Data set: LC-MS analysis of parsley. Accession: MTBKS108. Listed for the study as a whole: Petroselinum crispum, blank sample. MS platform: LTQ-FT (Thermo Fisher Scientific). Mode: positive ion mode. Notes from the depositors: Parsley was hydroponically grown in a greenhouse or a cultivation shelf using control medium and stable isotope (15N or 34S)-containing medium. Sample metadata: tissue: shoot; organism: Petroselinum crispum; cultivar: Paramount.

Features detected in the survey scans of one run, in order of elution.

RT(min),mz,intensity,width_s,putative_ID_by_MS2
15.05,579.2483,8.2e4,112,
15.35,417.1959,6.6e5,112,
15.35,540.1703,3.4e5,97,
15.35,663.1424,3.2e5,75,
15.35,209.1017,2.8e5,129,
15.35,371.1542,2.5e5,112,
15.35,436.1228,7.6e4,75,
15.35,253.1278,4.3e4,75,
15.35,962.2462,3.4e4,255,
15.35,423.2036,2.6e4,97,
15.35,518.8387,2.5e4,147,
15.65,548.2029,5.8e5,79,
15.65,247.0576,5.0e5,129,
15.65,444.1559,2.8e5,79,
15.65,226.1283,2.1e5,114,
15.65,340.1086,1.3e5,97,
15.65,291.0836,6.8e4,183,
15.65,436.1698,5.3e4,79,
15.65,204.0865,4.7e4,114,
15.65,612.6456,3.8e4,129,
15.65,428.1805,3.3e4,97,
15.65,145.0495,2.6e4,273,
16.01,455.1522,1.6e5,114,
16.01,605.1358,1.4e5,96,
16.01,511.1663,7.7e4,78,
16.01,439.1780,5.1e4,114,
16.01,604.1303,4.9e4,78,
16.01,407.1191,4.6e4,129,
16.01,231.0838,2.4e4,114,
16.01,751.2236,1.7e4,60,
16.37,397.0419,8.7e4,132,
16.37,739.1579,8.6e4,96,
16.37,501.1016,8.2e4,75,
16.37,707.2034,2.0e4,147,
16.65,531.0626,7.6e4,75,
16.65,326.1807,3.2e4,75,
17.85,571.1252,3.4e4,144,
17.85,529.0860,1.7e4,126,
18.16,390.1755,4.5e4,53,
18.16,721.2212,4.3e4,198,
18.16,182.0808,3.7e4,53,
18.16,177.0390,3.0e4,108,
18.16,385.1329,2.6e4,108,
18.16,524.1935,1.8e4,90,
18.46,379.0994,4.3e5,180,
18.46,522.2173,2.3e5,90,
18.46,699.3099,3.6e4,108,
18.46,1059.3753,2.4e4,108,
19.05,470.2222,1.4e5,90,
19.05,700.2835,3.5e4,195,
19.05,1127.6443,1.5e4,126,
20.51,340.1952,4.4e4,145,
20.51,518.4607,1.7e4,524,
20.81,472.2376,1.5e5,70,
20.81,617.2062,3.9e4,69,
21.11,1059.3737,2.7e4,148,
21.11,663.1936,2.1e4,148,
21.42,417.1959,2.9e6,58,
21.42,371.1542,9.1e5,58,
21.42,209.1017,6.1e5,94,
21.42,226.1283,3.7e5,76,
21.42,325.1126,3.0e5,58,
21.42,247.0577,3.0e5,76,
21.42,470.1070,2.6e5,58,
21.42,307.0787,1.9e5,94,
21.42,340.1083,1.5e5,76,
21.42,455.1515,1.3e5,76,
21.42,510.1762,6.8e4,76,
21.42,295.1020,6.6e4,199,C11H19O9+
21.42,231.0835,6.6e4,76,
21.42,204.0863,6.5e4,94,
21.42,843.0983,5.9e4,112,
21.42,967.4147,5.1e4,112,
21.42,163.0600,4.8e4,112,
21.42,561.1988,4.6e4,163,
21.42,254.1593,3.8e4,76,
21.42,341.1440,3.1e4,184,
21.42,700.2902,3.1e4,94,
21.42,789.8218,3.1e4,218,
21.42,259.0810,2.9e4,181,
21.42,610.5671,2.7e4,200,
21.42,1125.8792,2.4e4,130,
21.78,358.1701,5.9e5,184,
21.78,379.0995,4.0e5,166,
21.78,602.1500,3.8e4,130,
21.78,571.2195,3.3e4,94,
21.78,587.1944,3.1e4,163,
21.78,406.1302,2.9e4,94,
21.78,1124.1086,2.3e4,184,
21.78,573.1969,2.1e4,112,
22.07,381.0923,3.3e4,166,
22.07,549.2387,3.2e4,218,
22.37,566.1475,5.4e4,72,
22.67,698.3063,3.6e5,166,
22.67,719.2357,2.7e5,184,
22.67,703.2605,8.8e4,148,
22.67,386.2009,6.8e4,108,
22.67,363.1257,5.4e4,184,
23.27,728.3177,7.0e4,72,
23.27,270.1539,6.0e4,54,
23.27,749.2412,4.0e4,109,
23.58,472.2379,3.4e5,90,
23.58,382.2063,1.2e5,90,
23.88,388.1808,3.8e5,72,
23.88,409.1098,1.6e5,72,
23.88,325.1124,7.3e4,72,
25.08,698.3067,2.8e6,90,
25.08,358.1704,1.7e6,72,
25.08,379.0996,4.6e5,90,
25.08,295.1021,3.2e5,72,
25.08,538.1276,2.6e5,126,
25.08,503.1965,3.0e4,108,
25.38,296.1698,2.4e4,144,
25.68,339.0916,8.5e4,92,
25.68,358.2070,8.5e4,90,
25.68,399.1482,3.3e4,92,
25.68,268.1382,3.1e4,72,
26.28,416.1754,1.9e5,92,
26.28,382.2069,1.1e5,99,
26.28,437.1051,5.9e4,74,
26.28,403.1370,5.6e4,73,
26.28,394.1702,4.9e4,170,
26.61,282.1542,1.0e5,80,
26.61,303.0836,5.6e4,73,
26.90,223.1175,3.9e5,80,
26.90,385.1700,2.0e5,99,
26.90,414.1959,7.9e4,116,
26.90,267.1432,7.1e4,62,
26.90,562.9511,4.5e4,222,
26.90,562.0728,3.6e4,258,
26.90,1120.6163,3.3e4,438,
26.90,425.2028,3.3e4,117,
26.90,561.1973,3.0e4,348,
26.90,748.6446,2.9e4,330,
26.90,959.6800,2.8e4,391,
27.32,474.1812,3.5e5,96,
27.62,270.1545,8.8e4,117,
27.62,253.1278,8.5e4,134,
27.62,402.1967,6.6e4,135,
27.92,666.2807,2.4e5,70,
27.92,517.2132,6.8e4,70,
27.92,750.2052,4.2e4,240,
27.92,1105.6845,2.9e4,151,
27.92,610.5655,2.3e4,222,
27.92,394.9073,1.9e4,348,
28.22,372.1861,2.4e6,54,C14H30NO10+
28.22,520.2387,1.8e6,88,
28.22,295.1021,5.4e5,54,C11H19O9+
28.22,393.1158,4.3e5,54,
28.22,843.0968,5.9e4,330,
28.22,612.6468,5.0e4,222,
28.22,962.2331,4.5e4,223,
28.22,516.9736,3.5e4,366,
28.22,847.0668,2.9e4,167,
28.22,675.7496,2.8e4,220,
28.22,518.8364,2.7e4,312,
28.22,479.8535,2.3e4,148,
28.79,589.1966,2.8e6,51,
28.79,460.1808,1.9e6,51,
28.79,312.1286,1.0e6,51,C11H22NO9+
28.79,277.0915,5.8e5,51,
28.79,543.1548,5.1e5,70,
28.79,333.0576,3.1e5,51,
28.79,249.0603,2.2e5,106,
28.79,340.1598,1.1e5,106,
29.09,382.1701,5.7e4,87,
29.09,1105.7019,2.1e4,87,
29.09,613.6931,1.6e4,141,
29.39,335.1337,4.5e4,123,
29.69,382.2067,4.2e5,89,
29.69,403.1363,1.3e5,54,
29.69,329.1596,7.0e4,54,
29.69,353.1440,4.5e4,123,
29.98,347.1697,7.5e4,72,C16H27O8+
29.98,479.2124,3.9e4,90,
30.58,413.2019,9.9e4,90,
30.58,281.1589,3.5e4,90,
30.88,342.2117,4.3e5,107,
30.88,339.0917,3.7e5,72,
30.88,456.1428,4.2e4,144,
31.18,425.0919,3.0e4,126,
31.48,339.2019,1.8e4,90,
32.08,364.1961,6.1e5,72,
32.08,347.1695,2.9e5,72,C16H27O8+
32.08,385.1255,2.3e5,90,
32.68,339.0922,1.1e5,74,
33.01,326.1442,5.6e5,92,
33.01,347.0737,1.8e5,92,
33.01,249.0602,1.2e5,110,
33.01,354.1751,1.1e5,110,
33.32,339.1282,5.6e4,72,
33.32,356.1552,3.8e4,108,
33.62,483.2408,1.3e5,123,
33.88,529.2479,2.4e5,69,
33.88,468.2072,2.2e5,107,
33.88,750.2057,3.0e4,105,
33.88,518.4646,2.2e4,287,
34.16,339.0919,4.8e5,51,
34.16,447.1492,2.8e5,51,
34.16,433.1701,1.5e5,105,
